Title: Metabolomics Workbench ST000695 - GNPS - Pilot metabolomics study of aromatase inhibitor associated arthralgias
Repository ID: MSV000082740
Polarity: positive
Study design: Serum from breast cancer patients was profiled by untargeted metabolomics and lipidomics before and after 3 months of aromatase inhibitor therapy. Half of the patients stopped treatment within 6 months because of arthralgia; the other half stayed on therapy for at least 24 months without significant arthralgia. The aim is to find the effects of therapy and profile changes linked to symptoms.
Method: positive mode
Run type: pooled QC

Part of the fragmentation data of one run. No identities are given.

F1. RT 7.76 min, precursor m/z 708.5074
{437.3163, 2%} / {439.2017, 6%} / {495.2693, 20%} / {551.3297, 26%} / {607.3900, 32%} / {651.2106, 3%} / {663.4520, 65%} / {667.2000, 3%} / {667.2277, 12%} / {667.2475, 14%} / {708.5056, 100%}

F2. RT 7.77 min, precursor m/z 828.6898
{184.0741, 88%} / {300.2912, 5%} / {605.3674, 7%} / {630.6041, 15%} / {638.5663, 9%} / {645.4985, 5%} / {647.5978, 11%} / {648.6210, 80%} / {666.6381, 100%} / {762.5753, 15%} / {768.5256, 44%} / {769.4554, 8%} / {769.5004, 6%} / {769.5486, 15%} / {769.5734, 15%} / {770.6052, 96%} / {810.6544, 60%} / {810.6896, 25%} / {811.5851, 8%} / {821.6395, 16%} / {821.6646, 9%} / {825.9576, 8%}

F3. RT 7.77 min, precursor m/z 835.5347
{535.9686, 4%} / {641.5063, 5%} / {652.5985, 55%} / {712.1132, 5%} / {728.1370, 4%} / {776.5898, 100%} / {800.1853, 6%} / {818.1898, 10%}

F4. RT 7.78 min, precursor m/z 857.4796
{184.0727, 13%} / {195.0353, 8%} / {799.6624, 100%} / {857.4822, 17%}

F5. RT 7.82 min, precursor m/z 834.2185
{184.0730, 81%} / {221.0850, 30%} / {281.0557, 14%} / {534.9684, 45%} / {549.0217, 20%} / {608.9891, 22%} / {623.0382, 46%} / {637.0980, 12%} / {697.0616, 13%} / {711.1088, 81%} / {727.1366, 35%} / {727.1732, 10%} / {775.5093, 22%} / {775.6384, 81%} / {776.6201, 24%} / {776.6608, 19%} / {795.6593, 10%} / {799.1645, 25%} / {799.2008, 32%} / {813.6857, 33%} / {817.1918, 97%} / {834.2257, 100%}

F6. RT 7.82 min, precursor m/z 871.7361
{184.0735, 15%} / {813.6829, 100%} / {871.7350, 14%}

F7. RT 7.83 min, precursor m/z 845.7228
{184.0730, 18%} / {787.6663, 100%} / {845.7148, 15%}

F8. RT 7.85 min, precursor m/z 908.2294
{184.0714, 4%} / {221.0858, 4%} / {281.0515, 4%} / {341.0167, 5%} / {355.0679, 14%} / {371.0997, 14%} / {429.0893, 8%} / {445.1183, 8%} / {475.0010, 3%} / {519.1355, 2%} / {534.9689, 3%} / {563.0674, 2%} / {608.9926, 5%} / {609.3267, 2%} / {623.0478, 3%} / {697.0656, 9%} / {785.1254, 27%} / {801.1614, 24%} / {849.6583, 11%} / {850.6616, 22%} / {891.2159, 7%} / {908.2365, 100%}

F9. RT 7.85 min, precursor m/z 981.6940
{184.0728, 13%} / {787.6660, 100%} / {981.6931, 20%}

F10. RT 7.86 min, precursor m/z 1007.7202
{184.0728, 12%} / {813.6820, 100%} / {1007.7109, 19%}

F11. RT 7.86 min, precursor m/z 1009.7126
{184.0740, 11%} / {185.0766, 2%} / {813.6786, 4%} / {814.6856, 22%} / {815.6889, 100%} / {835.6782, 2%} / {1009.7197, 26%}

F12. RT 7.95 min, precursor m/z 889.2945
{59.0622, 12%} / {184.0764, 6%} / {787.6692, 1%} / {816.6519, 4%} / {830.5788, 5%} / {859.1251, 5%} / {889.2862, 100%}

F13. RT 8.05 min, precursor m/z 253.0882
{59.0631, 39%} / {88.9372, 2%} / {116.9680, 59%} / {134.9784, 5%} / {152.9890, 2%} / {195.0361, 100%} / {253.0889, 11%}

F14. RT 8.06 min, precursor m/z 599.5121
{59.0627, 24%} / {101.0613, 2%} / {116.9658, 1%} / {195.0334, 2%} / {195.0482, 2%} / {286.2630, 3%} / {298.3537, 3%} / {313.2808, 10%} / {325.2803, 6%} / {326.2805, 4%} / {385.2195, 2%} / {550.6251, 64%} / {564.4998, 28%} / {564.5226, 3%} / {582.4710, 4%} / {599.5119, 100%}

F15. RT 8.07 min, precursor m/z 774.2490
{184.0736, 55%} / {221.0854, 22%} / {239.0979, 4%} / {281.0525, 9%} / {295.1065, 5%} / {341.0183, 14%} / {355.0711, 18%} / {359.0341, 4%} / {400.9848, 20%} / {415.0409, 4%} / {429.0856, 13%} / {475.0056, 18%} / {489.0503, 14%} / {489.0739, 4%} / {563.0585, 4%} / {563.0752, 16%} / {633.5786, 10%} / {651.1442, 70%} / {667.1732, 100%} / {739.2009, 4%} / {757.2232, 23%} / {774.2479, 39%}

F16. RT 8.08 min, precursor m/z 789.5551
{184.0735, 100%} / {185.0769, 8%} / {186.0779, 3%} / {195.0364, 44%} / {771.6651, 2%} / {787.1398, 2%}

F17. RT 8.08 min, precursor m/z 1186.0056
{550.6168, 3%} / {550.6297, 7%} / {551.6302, 7%} / {591.4982, 41%} / {616.5586, 4%} / {617.5096, 100%} / {617.5623, 3%} / {653.5742, 3%} / {823.6451, 6%} / {823.6718, 10%} / {824.6652, 35%} / {1168.8523, 3%} / {1186.0079, 42%}

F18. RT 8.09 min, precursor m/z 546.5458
{89.0599, 9%} / {133.0855, 5%} / {151.0979, 51%} / {333.3063, 7%} / {347.3144, 14%} / {449.3830, 3%} / {529.3638, 4%} / {546.5441, 100%}

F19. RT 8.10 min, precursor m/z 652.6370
{59.0629, 9%} / {297.2838, 10%} / {311.2978, 3%} / {339.2865, 13%} / {353.2749, 2%} / {355.2869, 29%} / {355.3181, 4%} / {369.3478, 2%} / {379.2855, 22%} / {407.3074, 6%} / {407.3275, 4%} / {435.3478, 15%} / {519.4359, 11%} / {547.4702, 10%} / {575.5095, 19%} / {603.5333, 5%} / {603.5491, 3%} / {617.5460, 11%} / {634.5969, 3%} / {634.6471, 2%} / {650.4818, 3%} / {652.6295, 100%}

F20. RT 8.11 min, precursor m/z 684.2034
{73.0489, 4%} / {147.0656, 7%} / {149.0452, 3%} / {207.0322, 13%} / {221.0844, 29%} / {225.0424, 5%} / {266.9991, 12%} / {281.0510, 19%} / {295.1032, 9%} / {324.9862, 5%} / {341.0172, 51%} / {355.0698, 60%} / {359.0285, 14%} / {400.9843, 14%} / {415.0355, 3%} / {429.0870, 100%} / {445.1198, 4%} / {475.0016, 5%} / {489.0550, 7%} / {651.1426, 3%} / {681.9991, 5%} / {684.1995, 80%}

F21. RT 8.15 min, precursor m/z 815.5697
{184.0726, 100%} / {185.0763, 13%} / {186.0763, 5%} / {195.0350, 48%} / {797.6722, 4%} / {813.0641, 3%} / {815.5725, 11%}

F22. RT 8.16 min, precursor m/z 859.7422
{184.0720, 17%} / {801.6807, 100%}

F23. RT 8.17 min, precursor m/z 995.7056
{184.0722, 13%} / {801.6810, 100%} / {995.7104, 21%}

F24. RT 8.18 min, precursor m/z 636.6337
{59.0619, 17%} / {163.1486, 1%} / {251.2153, 1%} / {264.2657, 7%} / {266.2869, 3%} / {337.2748, 16%} / {339.2882, 7%} / {430.4008, 1%} / {601.5134, 20%} / {601.5352, 16%} / {618.6129, 15%} / {619.4921, 5%} / {619.5342, 6%} / {636.6399, 100%}

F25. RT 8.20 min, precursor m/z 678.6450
{59.0623, 11%} / {262.2558, 1%} / {263.2343, 2%} / {311.2972, 1%} / {370.3566, 1%} / {379.2845, 12%} / {381.2994, 15%} / {383.3174, 6%} / {407.3115, 3%} / {461.3635, 3%} / {489.4137, 1%} / {491.4051, 1%} / {517.4214, 2%} / {573.4827, 4%} / {580.5486, 1%} / {601.5176, 8%} / {602.5851, 4%} / {620.5800, 1%} / {643.5514, 1%} / {661.5420, 4%} / {661.5995, 1%} / {678.6465, 100%}

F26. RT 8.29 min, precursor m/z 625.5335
{59.0633, 14%} / {195.0344, 18%} / {207.0306, 4%} / {221.0842, 8%} / {222.0826, 8%} / {237.0826, 64%} / {281.0461, 4%} / {295.1011, 5%} / {296.0962, 4%} / {373.0656, 5%} / {389.0632, 7%} / {431.1151, 18%} / {431.3839, 4%} / {584.4429, 7%} / {590.2975, 5%} / {590.5079, 5%} / {590.5279, 4%} / {590.5856, 5%} / {607.6000, 8%} / {608.2150, 9%} / {608.5616, 5%} / {625.5275, 100%}

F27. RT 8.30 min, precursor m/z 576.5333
{59.0639, 2%} / {119.0849, 1%} / {195.0447, 1%} / {201.1677, 1%} / {277.2230, 2%} / {382.2101, 2%} / {382.3025, 3%} / {447.2616, 1%} / {454.9729, 2%} / {479.4031, 3%} / {486.2995, 4%} / {496.4230, 14%} / {523.3692, 2%} / {558.5186, 1%} / {559.3694, 1%} / {559.4094, 1%} / {559.4885, 7%} / {576.5404, 100%}

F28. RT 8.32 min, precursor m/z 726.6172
{59.0628, 13%} / {195.0312, 2%} / {195.0419, 1%} / {358.2173, 3%} / {425.3143, 4%} / {439.3378, 5%} / {453.3549, 58%} / {467.3598, 2%} / {467.3932, 4%} / {481.3948, 3%} / {543.4933, 2%} / {551.5119, 19%} / {565.5181, 5%} / {579.5349, 3%} / {585.5167, 2%} / {611.5584, 4%} / {644.5362, 2%} / {667.4876, 6%} / {668.5582, 3%} / {685.4284, 4%} / {709.4588, 3%} / {726.6203, 100%}

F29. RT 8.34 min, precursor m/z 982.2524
{221.0818, 1%} / {223.0655, 1%} / {266.9988, 1%} / {281.0538, 4%} / {282.2804, 1%} / {297.0816, 2%} / {341.0183, 4%} / {355.0704, 17%} / {371.1010, 17%} / {415.0360, 1%} / {429.0877, 8%} / {445.1223, 10%} / {519.1442, 3%} / {579.1092, 1%} / {771.0927, 1%} / {785.1339, 2%} / {788.6091, 4%} / {788.6461, 1%} / {788.6810, 1%} / {859.1543, 4%} / {875.1784, 5%} / {982.2560, 100%}

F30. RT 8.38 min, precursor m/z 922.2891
{221.0850, 3%} / {223.0618, 1%} / {266.9977, 3%} / {281.0489, 5%} / {285.0046, 1%} / {299.0617, 1%} / {341.0148, 7%} / {355.0690, 21%} / {371.1014, 25%} / {415.0392, 2%} / {429.0876, 10%} / {445.1186, 17%} / {503.0957, 1%} / {503.1193, 2%} / {519.1387, 3%} / {725.1611, 3%} / {741.1819, 1%} / {799.1824, 5%} / {815.2116, 8%} / {837.6797, 2%} / {905.5132, 4%} / {922.2872, 100%}

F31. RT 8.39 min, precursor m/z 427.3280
{86.0969, 4%} / {101.0640, 3%} / {136.9290, 1%} / {162.9453, 19%} / {232.9924, 19%} / {240.0261, 3%} / {264.2671, 15%} / {286.6930, 5%} / {295.2051, 2%} / {295.7231, 3%} / {324.3341, 5%} / {410.2716, 3%} / {410.2838, 5%} / {418.3193, 27%} / {427.3301, 100%}

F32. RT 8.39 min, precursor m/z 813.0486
{252.2678, 2%} / {264.2681, 28%} / {282.2783, 3%} / {614.6196, 14%} / {616.6350, 2%} / {632.6314, 49%} / {650.6406, 5%} / {794.6824, 100%} / {795.6877, 3%}

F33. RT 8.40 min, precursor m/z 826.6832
{184.0724, 33%} / {654.6099, 9%} / {768.5922, 4%} / {778.6039, 25%} / {779.6128, 3%} / {797.6849, 2%} / {815.6911, 100%} / {816.6958, 8%}

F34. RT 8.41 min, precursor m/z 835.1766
{184.0715, 2%} / {361.2691, 2%} / {392.3864, 1%} / {474.3737, 1%} / {614.6011, 1%} / {614.6279, 3%} / {632.6206, 1%} / {632.6394, 3%} / {633.6456, 2%} / {652.6039, 1%} / {776.5863, 1%} / {776.6439, 1%} / {794.5964, 1%} / {805.1108, 1%} / {805.6372, 5%} / {815.7033, 2%} / {816.6744, 1%} / {816.7028, 1%} / {816.7300, 1%} / {831.9858, 1%} / {832.5784, 1%} / {835.1731, 100%}

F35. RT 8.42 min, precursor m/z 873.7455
{184.0732, 15%} / {815.6977, 100%} / {873.7427, 16%}

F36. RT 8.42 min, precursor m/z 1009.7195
{184.0728, 12%} / {815.6977, 100%} / {1009.7246, 22%}

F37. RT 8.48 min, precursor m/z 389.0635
{116.9684, 27%} / {134.9783, 4%} / {195.0367, 100%} / {371.0546, 17%} / {389.0648, 6%}

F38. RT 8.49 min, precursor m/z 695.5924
{59.0632, 15%} / {265.2803, 3%} / {369.3458, 6%} / {579.5495, 2%} / {580.5370, 100%} / {632.6311, 7%} / {632.6524, 5%} / {654.3267, 19%} / {678.5255, 5%} / {695.5847, 73%}

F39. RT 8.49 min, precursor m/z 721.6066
{59.0623, 14%} / {109.1008, 1%} / {137.1282, 1%} / {264.2657, 14%} / {282.2737, 2%} / {321.2041, 2%} / {369.3516, 10%} / {370.3546, 13%} / {404.3246, 1%} / {422.3298, 2%} / {579.5291, 2%} / {580.5354, 11%} / {586.5543, 2%} / {586.5901, 6%} / {604.5953, 47%} / {622.5934, 1%} / {622.6177, 17%} / {661.5088, 5%} / {686.5442, 3%} / {719.2630, 1%} / {721.5991, 100%}

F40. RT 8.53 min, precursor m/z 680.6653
{59.0631, 17%} / {264.2695, 1%} / {381.2980, 9%} / {383.3155, 8%} / {407.3127, 1%} / {409.3297, 2%} / {435.3476, 2%} / {463.3755, 4%} / {491.4045, 2%} / {493.4214, 1%} / {495.2635, 3%} / {519.4380, 3%} / {547.4719, 2%} / {551.3272, 3%} / {575.5001, 3%} / {603.5316, 2%} / {604.6031, 4%} / {607.3905, 4%} / {622.6112, 1%} / {662.6382, 1%} / {663.4505, 13%} / {680.6616, 100%}

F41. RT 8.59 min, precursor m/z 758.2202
{147.0658, 9%} / {149.0453, 4%} / {207.0322, 7%} / {221.0844, 21%} / {225.0427, 3%} / {266.9993, 5%} / {281.0508, 61%} / {295.1024, 6%} / {299.0616, 15%} / {326.9659, 9%} / {341.0176, 36%} / {355.0699, 35%} / {359.0281, 6%} / {369.1226, 3%} / {400.9838, 3%} / {415.0359, 34%} / {429.0880, 54%} / {475.0023, 3%} / {503.1062, 68%} / {741.1920, 4%} / {755.7872, 4%} / {758.2168, 100%}

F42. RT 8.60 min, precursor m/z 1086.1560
{221.0875, 3%} / {400.9815, 2%} / {415.0345, 2%} / {460.9545, 3%} / {475.0086, 2%} / {534.9742, 2%} / {608.9812, 2%} / {668.9526, 3%} / {742.9756, 8%} / {757.0172, 3%} / {788.8770, 6%} / {802.9367, 6%} / {831.0387, 2%} / {876.9178, 2%} / {876.9636, 15%} / {891.0056, 11%} / {900.6719, 3%} / {965.0268, 42%} / {979.0781, 2%} / {1053.0900, 73%} / {1069.1327, 40%} / {1086.1554, 100%}

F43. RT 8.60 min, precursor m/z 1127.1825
{59.0629, 100%} / {165.0966, 15%} / {429.3575, 33%} / {644.6130, 30%} / {837.6599, 23%} / {933.7044, 36%}

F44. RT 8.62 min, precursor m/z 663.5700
{259.2296, 7%} / {267.2876, 3%} / {278.2875, 27%} / {279.2870, 17%} / {287.2785, 3%} / {295.2273, 8%} / {296.2977, 4%} / {297.2897, 5%} / {369.3456, 48%} / {439.2103, 10%} / {495.2581, 4%} / {495.2700, 5%} / {495.2965, 3%} / {551.3199, 5%} / {551.3394, 5%} / {607.3824, 6%} / {627.6179, 6%} / {627.6398, 11%} / {643.6050, 5%} / {645.5804, 5%} / {645.6330, 100%} / {663.5612, 15%}

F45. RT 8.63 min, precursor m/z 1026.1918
{147.0655, 1%} / {221.0839, 5%} / {281.0497, 2%} / {355.0678, 1%} / {400.9836, 1%} / {460.9479, 2%} / {475.0039, 2%} / {534.9672, 3%} / {549.0231, 1%} / {594.9331, 5%} / {608.9843, 5%} / {654.9004, 1%} / {668.9543, 2%} / {683.0056, 5%} / {728.9216, 8%} / {742.9717, 11%} / {816.9899, 22%} / {831.0439, 8%} / {905.0613, 47%} / {993.1329, 49%} / {1009.1645, 14%} / {1026.1906, 100%}

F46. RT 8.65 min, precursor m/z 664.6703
{59.0621, 11%} / {266.2872, 3%} / {278.2864, 4%} / {279.2828, 5%} / {280.2608, 1%} / {295.2404, 2%} / {296.2914, 3%} / {297.3034, 3%} / {369.3452, 3%} / {411.0598, 1%} / {552.3193, 2%} / {608.3963, 1%} / {628.6215, 5%} / {629.5263, 2%} / {629.5517, 3%} / {646.5443, 2%} / {646.6384, 49%} / {647.4346, 4%} / {647.5331, 4%} / {647.5533, 9%} / {647.7021, 3%} / {664.6663, 100%}

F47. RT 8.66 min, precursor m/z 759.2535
{147.0653, 13%} / {207.0322, 9%} / {221.0842, 26%} / {222.0847, 12%} / {281.0514, 100%} / {282.0518, 66%} / {299.0614, 15%} / {300.0625, 10%} / {326.9658, 9%} / {327.9657, 7%} / {341.0180, 45%} / {342.0187, 39%} / {355.0699, 34%} / {356.0708, 31%} / {359.0274, 7%} / {415.0367, 23%} / {416.0371, 38%} / {429.0880, 44%} / {430.0899, 61%} / {503.1067, 49%} / {504.1079, 98%} / {742.1929, 7%}

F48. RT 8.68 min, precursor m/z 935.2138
{116.9669, 5%} / {195.0341, 100%} / {599.4951, 4%} / {653.4760, 6%} / {778.6104, 3%} / {837.6851, 4%} / {873.6497, 5%} / {876.6599, 6%} / {876.6975, 2%} / {877.6757, 2%} / {896.2663, 2%} / {899.7037, 3%} / {899.7661, 3%} / {900.7336, 5%} / {935.2256, 15%}

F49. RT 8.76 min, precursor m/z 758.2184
{147.0650, 2%} / {149.0441, 1%} / {184.0731, 2%} / {207.0313, 1%} / {221.0834, 4%} / {266.9976, 1%} / {281.0504, 16%} / {295.1024, 1%} / {299.0617, 3%} / {326.9640, 2%} / {341.0178, 8%} / {355.0670, 6%} / {359.0271, 1%} / {415.0356, 6%} / {429.0866, 10%} / {474.9967, 1%} / {503.1059, 16%} / {758.2206, 100%}

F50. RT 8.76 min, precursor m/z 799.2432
{59.0627, 9%} / {184.0754, 1%} / {217.0177, 16%} / {393.0356, 1%} / {411.0460, 30%} / {587.0546, 1%} / {605.0787, 10%} / {782.5739, 1%} / {799.2456, 100%}

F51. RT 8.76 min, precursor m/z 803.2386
{59.0629, 100%} / {60.0852, 10%} / {124.9981, 10%} / {184.0692, 100%} / {185.0764, 60%} / {516.3539, 28%} / {599.5146, 23%} / {658.6172, 47%}

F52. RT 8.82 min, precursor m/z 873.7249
{59.0626, 2%} / {116.9676, 5%} / {184.0726, 4%} / {195.0360, 95%} / {237.0826, 2%} / {600.5039, 2%} / {711.7020, 2%} / {815.6949, 11%} / {838.6937, 4%} / {873.7198, 100%}

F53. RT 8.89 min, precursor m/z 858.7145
{184.0721, 6%} / {195.0336, 3%} / {277.2162, 3%} / {547.4721, 10%} / {559.4278, 4%} / {561.4495, 13%} / {563.4691, 3%} / {573.4797, 3%} / {575.4918, 3%} / {587.4716, 3%} / {601.5035, 3%} / {601.5244, 3%} / {603.5438, 4%} / {613.4826, 9%} / {696.7028, 3%} / {763.4867, 3%} / {763.5151, 5%} / {775.5314, 4%} / {823.6592, 4%} / {823.6992, 6%} / {841.6912, 33%} / {858.7105, 100%}

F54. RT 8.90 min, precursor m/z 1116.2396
{221.0833, 5%} / {534.9663, 2%} / {594.9377, 2%} / {608.9865, 3%} / {668.9523, 2%} / {683.0065, 3%} / {728.9181, 3%} / {742.9697, 4%} / {757.0224, 2%} / {816.9901, 9%} / {831.0444, 5%} / {891.0126, 3%} / {905.0599, 23%} / {919.1119, 2%} / {979.0836, 5%} / {993.1307, 36%} / {1009.1583, 31%} / {1067.1464, 7%} / {1081.1993, 11%} / {1083.1691, 2%} / {1099.2090, 18%} / {1116.2402, 100%}

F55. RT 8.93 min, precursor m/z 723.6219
{59.0626, 17%} / {369.3492, 4%} / {370.3511, 7%} / {454.2214, 3%} / {580.3649, 2%} / {580.3864, 2%} / {608.5789, 1%} / {632.6343, 2%} / {688.4962, 1%} / {704.2518, 2%} / {706.5009, 50%} / {723.6190, 100%}

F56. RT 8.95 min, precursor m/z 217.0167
{55.0578, 2%} / {59.0503, 1%} / {69.0361, 1%} / {83.0515, 5%} / {87.0528, 1%} / {98.9755, 4%} / {101.0613, 2%} / {111.0436, 7%} / {113.9872, 1%} / {115.9640, 4%} / {127.0776, 4%} / {133.9745, 2%} / {155.0722, 12%} / {157.0968, 1%} / {157.9736, 1%} / {173.0810, 9%} / {175.9823, 3%} / {176.0018, 2%} / {199.0970, 6%} / {217.0197, 100%}

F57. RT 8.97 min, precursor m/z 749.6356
{59.0630, 8%} / {264.2688, 14%} / {282.2754, 2%} / {432.3487, 4%} / {433.3543, 4%} / {614.6227, 6%} / {632.6301, 79%} / {650.6439, 19%} / {672.6246, 10%} / {749.6298, 100%}

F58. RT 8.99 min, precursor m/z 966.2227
{147.0650, 2%} / {221.0839, 7%} / {281.0506, 2%} / {295.1032, 1%} / {355.0708, 1%} / {400.9824, 1%} / {415.0335, 2%} / {460.9484, 2%} / {475.0004, 2%} / {534.9679, 5%} / {549.0189, 3%} / {594.9373, 5%} / {608.9876, 3%} / {623.0314, 1%} / {668.9537, 9%} / {683.0035, 8%} / {757.0227, 12%} / {771.0779, 7%} / {845.0944, 21%} / {933.1643, 38%} / {949.1967, 20%} / {966.2234, 100%}

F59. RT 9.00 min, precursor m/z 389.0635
{116.9677, 26%} / {134.9783, 4%} / {152.9879, 2%} / {195.0358, 100%} / {371.0535, 18%} / {389.0653, 5%}

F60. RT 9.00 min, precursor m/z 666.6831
{59.0625, 20%} / {195.0385, 3%} / {243.2051, 1%} / {268.3049, 6%} / {280.2928, 2%} / {282.2824, 3%} / {311.2917, 19%} / {367.3362, 4%} / {369.3509, 26%} / {551.5041, 2%} / {607.5663, 14%} / {608.6191, 2%} / {630.6491, 2%} / {631.4096, 4%} / {631.5541, 7%} / {631.5793, 8%} / {631.6153, 4%} / {648.6296, 4%} / {648.6559, 25%} / {648.7194, 4%} / {649.4206, 4%} / {666.6829, 100%}

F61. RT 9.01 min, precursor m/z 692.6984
{59.0638, 7%} / {147.1165, 2%} / {307.2565, 4%} / {307.2750, 1%} / {339.2856, 4%} / {393.3204, 2%} / {577.4965, 5%} / {634.6285, 6%} / {657.4241, 3%} / {657.5727, 11%} / {674.6135, 1%} / {674.6447, 11%} / {692.6981, 100%}

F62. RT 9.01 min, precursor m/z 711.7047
{59.0632, 11%} / {342.2282, 5%} / {368.3594, 7%} / {369.3460, 3%} / {384.3814, 7%} / {413.3381, 4%} / {414.3430, 4%} / {438.3644, 9%} / {466.3999, 2%} / {578.5076, 4%} / {578.5313, 4%} / {632.6370, 13%} / {632.6603, 4%} / {676.6293, 5%} / {693.6945, 7%} / {711.7086, 100%}

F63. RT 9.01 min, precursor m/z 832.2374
{147.0654, 5%} / {149.0443, 2%} / {207.0322, 5%} / {221.0840, 25%} / {266.9987, 8%} / {281.0505, 37%} / {295.1025, 7%} / {299.0611, 8%} / {326.9652, 4%} / {341.0176, 18%} / {355.0683, 78%} / {359.0276, 3%} / {369.1205, 3%} / {400.9842, 7%} / {415.0363, 20%} / {429.0882, 31%} / {489.0549, 5%} / {503.1066, 30%} / {577.1246, 15%} / {815.2128, 8%} / {829.5620, 5%} / {832.2357, 100%}
